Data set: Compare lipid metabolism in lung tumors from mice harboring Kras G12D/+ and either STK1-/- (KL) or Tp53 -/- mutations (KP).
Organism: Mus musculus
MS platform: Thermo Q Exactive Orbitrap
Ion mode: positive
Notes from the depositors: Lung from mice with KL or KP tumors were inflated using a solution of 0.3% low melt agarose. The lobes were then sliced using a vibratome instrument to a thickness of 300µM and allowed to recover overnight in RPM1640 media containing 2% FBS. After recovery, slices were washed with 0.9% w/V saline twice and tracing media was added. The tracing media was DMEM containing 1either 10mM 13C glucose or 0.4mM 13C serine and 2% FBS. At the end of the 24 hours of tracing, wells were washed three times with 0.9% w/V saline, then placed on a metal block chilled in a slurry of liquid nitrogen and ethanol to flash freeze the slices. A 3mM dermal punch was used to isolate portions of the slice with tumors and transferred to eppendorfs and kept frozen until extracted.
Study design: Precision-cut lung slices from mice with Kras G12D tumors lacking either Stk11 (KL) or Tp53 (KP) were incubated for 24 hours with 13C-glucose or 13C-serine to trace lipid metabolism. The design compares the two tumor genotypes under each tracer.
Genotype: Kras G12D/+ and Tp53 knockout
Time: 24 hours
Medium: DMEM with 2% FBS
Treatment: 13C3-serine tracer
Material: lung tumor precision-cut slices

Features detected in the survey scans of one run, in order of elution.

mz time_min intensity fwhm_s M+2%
828.684 14.87 1.2e6 10 -
805.711 14.87 7.8e5 12 -
930.780 14.87 7.0e5 15 -
825.728 14.87 6.8e5 7 -
867.783 14.87 5.5e5 5 -
676.660 14.88 5.5e6 6 -
843.683 14.88 3.1e6 15 -
998.817 14.88 2.9e6 15 -
951.820 14.88 2.7e6 34 -
1633.433 14.88 1.5e6 12 -
878.760 14.88 1.4e6 16 -
578.522 14.88 9.5e5 20 -
821.664 14.88 8.2e5 11 -
850.713 14.88 6.5e5 5 -
859.698 14.88 5.5e5 9 -
1628.478 14.89 3.0e6 13 -
953.826 14.89 2.9e6 30 -
852.765 14.89 2.7e6 21 -
680.582 14.89 1.1e6 5 -
955.833 14.89 9.8e5 11 -
1004.846 14.89 5.8e5 13 -
720.686 14.89 5.5e5 7 -
890.724 14.90 3.8e6 10 -
980.278 14.90 2.4e6 5 73
929.778 14.90 2.0e6 11 -
1000.832 14.90 1.6e6 24 -
936.792 14.90 1.4e6 17 -
660.665 14.90 1.2e6 7 -
865.780 14.90 9.0e5 10 -
970.769 14.90 6.4e5 13 -
893.859 14.90 5.9e5 29 -
830.758 14.90 5.4e5 17 -
805.729 14.90 5.2e5 14 -
858.694 14.91 1.0e6 9 -
882.822 14.91 9.8e5 30 -
1007.883 14.91 6.7e5 7 -
871.678 14.91 6.4e5 9 -
551.539 14.91 5.4e5 6 -
836.770 14.91 6.6e5 9 -
894.812 14.91 6.0e5 11 -
806.569 14.91 5.6e5 14 -
928.774 14.92 2.8e6 13 -
999.820 14.92 2.0e6 16 -
801.683 14.92 1.3e6 8 -
1706.446 14.92 1.2e6 14 -
566.587 14.93 1.1e6 14 -
1006.879 14.93 8.5e5 36 -
1002.840 14.93 7.8e5 14 -
869.732 14.93 6.6e5 6 -
960.892 14.94 1.1e6 23 -
804.684 14.94 6.6e5 7 -
836.806 14.94 5.2e5 12 -
866.743 14.95 7.0e5 3 -
837.773 14.95 5.3e5 16 -
692.618 14.96 2.3e6 7 15
883.843 14.96 1.8e6 34 -
623.503 14.96 1.8e6 23 -
1701.491 14.96 1.5e6 11 -
1707.450 14.96 1.3e6 18 -
906.759 14.96 9.8e5 11 -
766.634 14.96 6.2e5 5 -
881.837 14.96 5.8e5 27 -
688.660 14.96 5.3e5 6 -
831.702 14.97 8.3e5 9 -
909.770 14.97 7.6e5 23 -
905.816 14.98 3.8e6 23 -
674.608 14.98 1.2e6 6 -
657.581 14.98 9.5e5 7 -
866.780 14.98 8.5e5 18 -
638.644 14.98 4.1e6 6 -
1783.477 14.98 7.9e5 11 -
860.676 14.98 5.3e5 7 -
600.506 14.99 1.1e6 9 -
855.763 15.00 6.3e5 16 -
1440.990 15.01 4.1e6 7 46
1423.964 15.01 3.3e6 7 42
573.487 15.01 2.2e6 9 -
640.651 15.01 1.6e6 7 -
908.767 15.01 1.4e6 20 -
1781.465 15.01 1.3e6 10 -
682.670 15.01 9.9e5 8 -
841.715 15.01 8.8e5 13 -
968.827 15.01 7.3e5 10 -
907.822 15.01 5.2e5 21 -
926.779 15.02 4.5e6 16 15
1445.946 15.02 1.7e6 6 44
1775.508 15.02 1.2e6 7 84
832.735 15.02 7.8e5 8 -
833.738 15.02 7.6e5 7 -
830.699 15.03 1.3e6 12 -
918.702 15.04 5.3e6 24 -
879.745 15.04 1.7e6 13 -
1780.462 15.04 9.6e5 13 -
928.823 15.04 6.0e5 5 -
712.681 15.04 5.8e5 12 -
880.763 15.04 5.8e5 8 -
913.843 15.04 5.2e5 16 -
938.791 15.04 3.0e6 18 -
952.796 15.04 5.6e5 16 -
551.503 15.05 5.1e6 31 10
